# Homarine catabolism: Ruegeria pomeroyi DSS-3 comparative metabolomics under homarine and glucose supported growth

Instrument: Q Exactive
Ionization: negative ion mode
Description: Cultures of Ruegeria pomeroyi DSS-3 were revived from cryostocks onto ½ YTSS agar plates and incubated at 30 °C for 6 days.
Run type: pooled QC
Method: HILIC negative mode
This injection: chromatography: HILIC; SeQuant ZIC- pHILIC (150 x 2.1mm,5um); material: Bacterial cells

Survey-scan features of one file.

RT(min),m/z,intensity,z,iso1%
8.66,170.832,6.1e4,-,-
8.68,81.045,3.9e5,-,-
8.68,78.918,1.2e5,-,-
8.71,88.003,8.2e4,-,-
8.71,80.916,1.4e5,-,-
8.72,98.948,2.2e5,-,-
8.75,136.050,8.8e4,-,-
8.75,131.035,8.0e4,-,-
8.75,122.035,6.7e4,-,-
8.76,109.039,2.4e5,-,-
8.76,98.948,2.3e5,-,-
8.76,195.810,1.5e5,-,-
8.76,110.035,6.5e4,-,-
8.76,237.124,1.9e5,1,18
8.77,132.953,1.8e5,-,-
8.77,128.034,1.1e5,-,-
8.77,124.121,8.4e4,-,-
8.77,136.012,7.3e4,-,-
8.77,130.956,4.0e5,-,-
8.77,223.028,7.3e4,-,-
8.78,225.025,7.3e4,-,-
8.78,105.044,6.7e4,-,-
8.79,189.015,1.6e5,-,-
8.79,328.168,1.0e5,-,-
8.79,112.998,6.8e4,-,-
8.80,134.894,1.0e5,-,-
8.81,107.043,8.0e4,-,-
8.81,110.035,6.9e4,-,-
8.81,61.017,1.2e5,-,-
8.83,259.130,3.5e5,-,-
8.83,188.092,1.4e5,-,-
8.83,112.984,1.6e5,-,-
8.83,70.945,1.5e5,-,-
8.83,72.942,1.2e5,-,-
8.83,132.056,2.3e5,-,-
8.83,122.035,7.6e4,-,-
8.84,131.035,7.9e4,-,-
8.85,293.114,9.5e4,-,-
8.86,130.995,7.4e4,-,-
8.88,130.995,8.6e4,-,-
8.89,128.998,1.1e5,-,-
8.89,96.921,8.6e4,-,-
8.89,61.016,9.8e4,-,-
8.89,209.934,3.2e5,-,-
8.89,312.908,2.7e5,-,-
8.90,311.912,8.0e4,-,-
8.92,61.017,1.2e5,-,-
8.92,187.097,6.6e4,-,-
8.93,130.995,8.1e4,-,-
8.93,112.984,2.0e5,-,-
8.93,110.035,6.2e4,-,-
8.94,61.017,1.1e5,-,-
8.95,61.017,1.1e5,-,-
8.96,98.948,1.4e5,-,-
8.97,131.035,6.8e4,-,-
8.97,313.908,7.2e4,-,-
8.98,116.003,6.2e4,-,-
8.99,72.942,1.9e5,-,-
8.99,96.921,8.2e4,-,-
9.01,61.017,9.5e4,-,-
9.02,332.916,1.9e5,-,-
9.02,329.922,1.2e5,-,-
9.02,117.018,1.1e5,-,-
9.02,61.001,6.4e4,-,-
9.04,132.056,1.4e5,-,-
9.05,130.995,7.4e4,-,-
9.07,196.064,6.9e4,-,-
9.08,61.017,7.2e4,-,-
9.09,61.017,1.4e5,-,-
9.11,81.045,2.2e5,-,-
9.11,96.921,9.7e4,-,-
9.12,112.998,8.6e4,-,-
9.14,61.017,8.2e4,-,-
9.14,331.919,1.2e5,-,-
9.15,96.921,9.2e4,-,-
9.18,81.045,2.0e5,-,-
9.19,246.057,2.9e5,-,-
9.19,116.003,7.0e4,-,-
9.20,131.035,8.3e4,-,-
9.20,157.051,6.1e4,-,-
9.22,87.971,1.1e5,-,-
9.22,116.003,7.2e4,-,-
9.22,132.056,1.7e5,-,-
9.23,112.984,2.1e5,-,-
9.26,88.003,1.4e5,-,-
9.26,96.921,8.8e4,-,-
9.26,81.045,1.8e5,-,-
9.27,87.971,1.2e5,-,-
9.27,61.017,6.0e4,-,-
9.28,112.984,2.3e5,-,-
9.28,248.054,1.2e5,-,-
9.28,116.003,9.3e4,-,-
9.28,61.017,6.1e4,-,-
9.29,96.921,9.7e4,-,-
9.30,95.979,2.8e5,-,-
9.31,96.921,8.2e4,-,-
9.33,140.975,1.3e5,-,-
9.34,131.035,7.2e4,-,-
9.34,122.035,6.1e4,-,-
9.34,96.921,8.6e4,-,-
9.34,61.017,8.0e4,-,-
9.36,116.003,8.1e4,-,-
9.38,88.003,1.5e5,-,-
9.39,81.045,1.8e5,-,-
9.40,74.939,1.0e5,-,-
9.40,112.984,2.4e5,-,-
9.40,116.003,9.9e4,-,-
9.40,96.921,9.6e4,-,-
9.40,118.000,6.8e4,-,-
9.41,195.975,7.8e4,-,-
9.41,130.995,7.4e4,-,-
9.42,123.948,5.9e4,-,-
9.43,184.007,1.1e5,-,-
9.43,78.918,6.1e4,-,-
9.43,87.971,1.5e5,-,-
9.43,89.968,1.2e5,-,-
9.44,108.901,7.7e4,-,-
9.44,125.945,6.2e4,-,-
9.44,140.975,1.5e5,-,-
9.46,277.086,9.9e4,-,-
9.48,128.034,1.6e5,-,-
9.48,142.972,1.5e5,-,-
9.48,132.056,1.9e5,-,-
9.50,364.889,6.3e4,1,30
9.50,88.003,1.7e5,-,-
9.50,74.939,1.0e5,-,-
9.50,61.016,8.3e4,-,-
9.51,197.051,7.5e4,-,-
9.51,128.998,1.1e5,-,-
9.52,195.053,2.0e5,-,-
9.53,112.984,2.5e5,-,-
9.56,132.056,1.9e5,-,-
9.56,87.971,1.2e5,-,-
9.57,96.921,9.0e4,-,-
9.57,112.998,7.2e4,-,-
9.57,61.016,6.0e4,-,-
9.58,61.016,6.0e4,-,-
9.59,95.979,2.6e5,-,-
9.61,116.003,7.7e4,-,-
9.62,109.039,1.5e5,-,-
9.62,61.017,8.1e4,-,-
9.65,107.035,1.9e5,-,-
9.65,96.921,8.5e4,-,-
9.65,116.003,7.4e4,-,-
9.65,132.056,1.7e5,1,12
9.67,61.016,6.1e4,-,-
9.67,61.017,1.0e5,-,-
9.68,61.017,9.9e4,-,-
9.69,96.921,8.5e4,-,-
9.69,258.921,1.4e5,-,-
9.73,132.056,2.8e5,1,8
9.73,121.051,1.4e5,-,-
9.73,118.040,1.2e5,-,-
9.73,131.035,1.2e5,-,-
9.73,133.051,1.1e5,-,-
9.73,96.959,1.0e5,-,-
9.73,171.067,8.0e4,-,-
9.73,122.035,7.8e4,-,-
9.73,147.066,7.2e4,-,-
9.73,72.942,3.1e5,-,-
9.73,66.008,1.7e5,-,-
9.73,72.992,6.0e4,-,-
9.73,112.984,2.4e5,-,-
9.75,75.007,3.5e5,-,-
9.75,314.905,1.2e5,-,-
9.75,246.117,1.0e5,-,-
9.76,149.044,2.8e5,-,-
9.78,61.017,7.1e4,-,-
9.78,207.029,8.3e4,-,-
9.80,95.979,3.5e5,-,-
9.80,81.045,2.6e5,-,-
9.80,88.003,1.5e5,-,-
9.80,128.998,1.3e5,-,-
9.81,336.898,8.4e4,-,-
9.82,130.956,3.3e5,-,-
9.82,134.864,2.9e5,-,-
9.82,130.995,9.0e4,-,-
9.83,61.016,1.1e5,-,-
9.83,61.017,1.0e5,-,-
9.84,245.043,4.1e5,-,-
9.85,212.928,1.0e5,-,-
9.86,95.979,3.7e5,-,-
9.86,116.070,2.1e5,1,8
9.86,88.003,1.6e5,-,-
9.86,136.862,1.3e5,-,-
9.86,223.028,7.7e4,-,-
9.86,217.029,1.9e5,1,11
9.86,225.025,7.7e4,-,-
9.87,75.007,4.1e5,-,-
9.87,175.060,1.4e5,-,-
9.87,131.035,1.1e5,-,-
9.87,61.017,1.0e5,-,-
9.87,157.051,7.8e4,-,-
9.87,167.836,2.1e5,-,-
9.87,277.093,1.8e5,1,13
9.87,128.034,1.0e5,-,-
9.88,157.010,3.8e5,1,8
9.88,242.103,5.9e4,-,-
9.88,197.807,2.9e5,-,-
9.88,201.000,1.7e5,-,-
